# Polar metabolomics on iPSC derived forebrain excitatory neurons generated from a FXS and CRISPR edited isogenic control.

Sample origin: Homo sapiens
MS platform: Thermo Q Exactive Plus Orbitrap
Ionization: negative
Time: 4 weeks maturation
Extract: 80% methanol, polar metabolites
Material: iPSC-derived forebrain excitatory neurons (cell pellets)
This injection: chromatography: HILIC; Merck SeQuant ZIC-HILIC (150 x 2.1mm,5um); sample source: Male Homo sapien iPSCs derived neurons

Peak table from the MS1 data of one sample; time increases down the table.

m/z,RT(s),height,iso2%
286.102,516,3.8e4,-
273.008,516,3.8e4,-
181.071,516,3.6e4,-
144.066,518,1.5e5,-
162.959,518,5.3e4,-
308.098,518,4.8e4,-
210.038,518,3.8e4,-
379.083,518,8.4e4,-
172.957,519,2.0e5,-
116.927,519,1.1e5,-
227.992,519,5.8e4,-
212.067,519,5.2e4,-
76.003,519,3.7e4,-
272.087,520,1.1e5,-
154.946,521,7.9e4,-
239.040,521,5.8e4,-
194.905,521,5.8e4,-
258.071,521,5.2e4,-
146.965,521,5.0e4,-
245.075,521,3.5e4,-
446.152,522,1.3e5,-
200.056,522,1.0e5,-
281.087,522,6.9e4,-
278.001,522,6.6e4,-
224.068,522,4.1e4,-
122.975,522,4.1e4,-
261.073,522,3.9e4,-
231.060,522,2.1e5,-
328.059,522,1.4e5,-
163.112,524,7.7e4,-
178.017,524,6.4e4,-
144.027,524,6.1e4,-
208.020,524,5.7e4,-
323.098,524,4.7e4,-
159.992,524,4.1e4,-
191.019,524,3.7e4,-
144.014,524,3.6e4,-
158.126,524,3.4e4,-
488.163,524,6.7e4,-
231.023,524,3.9e4,-
273.070,525,8.3e4,-
259.018,525,5.5e4,-
295.052,525,4.1e4,-
77.968,525,3.9e4,-
188.093,525,3.6e4,-
189.040,525,3.5e4,-
158.071,527,1.1e5,-
182.963,527,8.9e4,-
241.084,527,8.5e4,-
142.040,527,7.4e4,-
308.073,527,6.5e4,-
185.046,527,6.4e4,-
227.105,527,5.8e4,-
266.005,527,5.7e4,-
337.051,527,5.6e4,11
115.029,527,4.8e4,-
353.028,527,4.6e4,-
172.070,527,4.4e4,-
227.068,527,3.8e4,-
158.054,527,3.7e4,-
108.044,527,3.5e4,-
359.043,527,5.6e4,-
337.063,528,1.4e5,-
365.058,528,1.1e5,-
294.000,528,5.8e4,-
97.162,528,4.7e4,-
148.062,528,4.5e4,-
315.069,528,4.1e4,-
383.084,528,3.9e4,-
217.072,528,3.9e4,-
273.058,528,3.5e4,-
387.040,528,4.9e4,-
273.966,528,4.5e4,-
365.046,528,3.6e4,15
71.012,529,1.2e5,-
411.079,529,6.6e4,-
415.035,529,5.2e4,-
331.046,530,4.6e4,-
174.024,531,1.6e5,-
72.008,531,1.4e5,-
393.053,531,1.1e5,-
147.042,531,5.5e4,-
94.037,531,4.5e4,-
381.023,531,4.3e4,-
304.115,531,2.2e5,-
96.992,532,1.4e5,-
95.979,532,1.4e5,-
225.089,532,1.3e5,-
227.105,532,6.7e4,-
257.116,532,5.5e4,-
282.111,532,4.6e4,-
258.100,532,4.0e4,-
534.090,532,3.5e4,-
568.102,533,4.0e4,30
196.022,534,2.1e5,-
97.162,534,7.0e4,-
343.064,534,6.3e4,-
229.998,534,4.3e4,-
249.150,534,3.6e4,-
105.037,535,2.0e5,-
148.051,535,1.4e5,-
154.086,535,7.6e4,-
221.154,535,5.3e4,-
357.107,535,5.2e4,-
174.065,537,2.2e5,-
329.112,537,5.5e4,-
532.155,537,4.4e4,-
287.101,537,4.1e4,-
174.060,538,2.1e5,-
379.089,538,5.5e4,-
245.062,539,1.0e5,-
218.035,539,6.7e4,-
301.065,539,6.2e4,-
123.992,539,4.0e4,-
247.094,539,3.5e4,-
134.034,541,2.5e5,-
264.100,541,5.4e4,-
77.968,541,4.0e4,-
144.066,541,3.9e4,-
220.084,541,3.6e4,-
228.064,542,2.4e5,-
280.036,542,1.4e5,-
98.973,542,4.9e4,-
300.049,542,3.5e4,-
152.011,544,2.3e5,-
132.023,544,1.1e5,-
329.060,544,8.4e4,-
156.066,544,4.4e4,-
102.018,545,4.0e4,-
118.950,545,4.0e4,-
163.039,545,3.8e4,-
154.011,547,1.0e5,-
117.020,547,1.0e5,-
205.960,547,9.2e4,-
199.073,547,8.9e4,-
211.073,547,8.1e4,-
548.191,547,6.3e4,-
189.089,547,5.0e4,-
160.070,547,4.9e4,-
126.055,547,4.6e4,-
520.145,547,4.0e4,-
196.072,547,3.6e4,-
207.955,547,3.6e4,-
287.050,548,1.2e5,-
334.126,548,7.2e4,-
133.026,548,6.4e4,-
158.081,548,4.1e4,-
167.057,548,4.1e4,-
187.024,548,3.6e4,-
171.006,549,2.4e5,-
337.079,549,5.7e4,-
189.077,551,2.6e5,-
82.040,551,2.5e5,-
149.046,551,2.4e5,-
184.062,551,1.6e5,-
214.073,551,1.4e5,-
94.003,551,1.2e5,-
150.030,551,1.1e5,-
123.019,551,9.9e4,-
188.057,551,9.9e4,-
127.050,551,9.2e4,-
169.051,551,7.9e4,-
191.093,551,7.5e4,-
164.082,551,7.4e4,-
79.029,551,6.5e4,-
148.062,551,6.5e4,-
180.077,551,5.6e4,-
103.998,551,5.3e4,-
197.083,551,4.5e4,-
123.030,551,4.5e4,-
98.035,551,4.4e4,-
220.083,551,4.3e4,-
164.057,551,4.3e4,-
187.073,551,4.1e4,-
144.019,551,4.1e4,-
100.003,551,4.0e4,-
227.068,551,4.0e4,-
141.066,551,3.5e4,-
167.107,551,3.4e4,-
172.062,552,2.4e5,-
177.077,552,1.9e5,-
210.078,552,1.6e5,-
116.024,552,1.6e5,-
190.073,552,1.4e5,-
152.045,552,1.2e5,-
183.067,552,1.1e5,-
213.089,552,1.1e5,-
89.013,552,1.0e5,-
212.094,552,1.0e5,-
134.071,552,9.7e4,-
161.082,552,9.0e4,-
193.072,552,8.8e4,-
159.030,552,8.1e4,-
213.078,552,7.0e4,-
182.047,552,6.9e4,-
118.003,552,6.8e4,-
170.046,552,6.4e4,-
217.073,552,5.7e4,-
97.003,552,5.7e4,-
172.051,552,5.5e4,-
